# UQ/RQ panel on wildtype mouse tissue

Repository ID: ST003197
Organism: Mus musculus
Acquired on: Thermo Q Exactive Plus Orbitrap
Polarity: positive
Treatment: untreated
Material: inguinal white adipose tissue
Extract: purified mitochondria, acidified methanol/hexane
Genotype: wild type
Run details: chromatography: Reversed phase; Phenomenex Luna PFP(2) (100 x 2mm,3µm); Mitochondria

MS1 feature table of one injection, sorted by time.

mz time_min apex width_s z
899.7 9.25 2.0e4 7 -
624.6 9.26 1.3e4 7 -
697.6 9.26 1.8e4 1 -
638.6 9.26 2.6e4 1 1
640.6 9.26 2.1e4 1 -
638.6 9.28 2.5e4 2 -
744.6 9.28 1.4e4 2 -
641.4 9.29 6.0e4 2 -
905.6 9.29 1.7e4 6 1
640.6 9.29 2.2e4 2 -
857.7 9.29 1.3e4 2 -
672.5 9.29 3.1e4 4 -
669.6 9.29 2.3e4 2 -
610.6 9.29 5.1e4 2 -
686.4 9.29 3.8e4 12 -
628.5 9.29 3.6e4 1 -
600.5 9.29 3.3e4 13 -
688.5 9.29 2.6e4 1 -
744.6 9.30 1.3e4 2 -
644.5 9.30 3.9e4 2 1
767.5 9.30 1.8e4 37 -
638.6 9.30 2.4e4 1 1
643.5 9.30 1.4e4 9 -
652.6 9.30 1.4e4 3 -
700.6 9.30 1.3e4 1 -
673.5 9.31 1.7e4 40 -
612.6 9.31 7.2e4 6 1
641.4 9.31 6.8e4 1 1
909.7 9.31 6.3e4 52 1
923.8 9.31 5.5e4 44 -
610.6 9.31 5.2e4 2 1
614.6 9.31 4.7e4 21 -
935.7 9.31 4.7e4 16 -
883.7 9.31 4.3e4 16 1
616.6 9.31 4.1e4 1 -
918.7 9.31 3.7e4 17 -
631.6 9.31 3.5e4 5 1
933.7 9.31 3.5e4 10 1
892.7 9.31 3.3e4 14 -
865.7 9.31 3.1e4 7 -
915.7 9.31 2.7e4 29 -
943.7 9.31 2.5e4 7 1
889.7 9.31 2.4e4 7 -
669.6 9.31 2.2e4 2 1
702.4 9.31 2.2e4 1 -
945.7 9.31 2.2e4 7 -
630.6 9.31 2.1e4 10 -
841.7 9.31 2.1e4 16 1
702.5 9.31 2.0e4 5 -
730.4 9.31 1.9e4 2 -
605.5 9.31 1.9e4 11 -
882.7 9.31 1.7e4 16 -
887.7 9.31 1.7e4 4 -
863.6 9.31 1.7e4 8 -
861.6 9.31 1.5e4 3 -
951.7 9.31 1.4e4 13 -
774.6 9.31 1.6e4 6 -
775.6 9.31 1.5e4 5 -
716.6 9.32 2.4e4 2 -
641.4 9.32 4.9e4 1 -
628.5 9.32 3.9e4 2 -
688.5 9.32 2.8e4 3 -
638.6 9.32 1.9e4 1 -
611.7 9.33 2.2e4 1 -
603.5 9.33 1.0e5 1 -
616.6 9.33 4.4e4 2 -
644.5 9.33 3.8e4 2 -
874.8 9.33 1.4e4 5 -
604.6 9.34 2.5e4 1 -
669.6 9.34 2.0e4 1 -
638.6 9.34 2.4e4 3 -
603.5 9.34 9.9e4 1 -
702.5 9.34 1.9e4 4 -
697.7 9.35 1.7e4 4 -
656.5 9.35 1.7e4 2 -
744.6 9.35 1.7e4 3 -
610.6 9.35 4.7e4 1 -
672.5 9.35 3.0e4 3 -
600.5 9.35 3.2e4 1 -
610.6 9.36 4.7e4 1 -
640.6 9.36 2.6e4 3 -
638.6 9.36 2.3e4 1 -
641.4 9.36 6.0e4 2 -
628.5 9.36 4.1e4 4 -
934.9 9.36 2.5e4 88 -
702.5 9.36 2.0e4 1 1
697.7 9.36 1.9e4 2 -
649.4 9.36 1.9e4 9 -
613.6 9.36 2.6e4 7 -
616.6 9.37 4.4e4 4 -
716.5 9.37 2.2e4 1 -
840.7 9.37 1.4e4 1 -
611.6 9.37 1.9e4 3 -
858.7 9.37 1.5e4 7 -
702.4 9.37 2.1e4 5 -
681.5 9.38 6.3e4 8 -
669.6 9.38 2.2e4 3 -
702.5 9.38 2.1e4 1 -
716.6 9.38 2.1e4 2 -
629.5 9.38 1.4e4 1 -
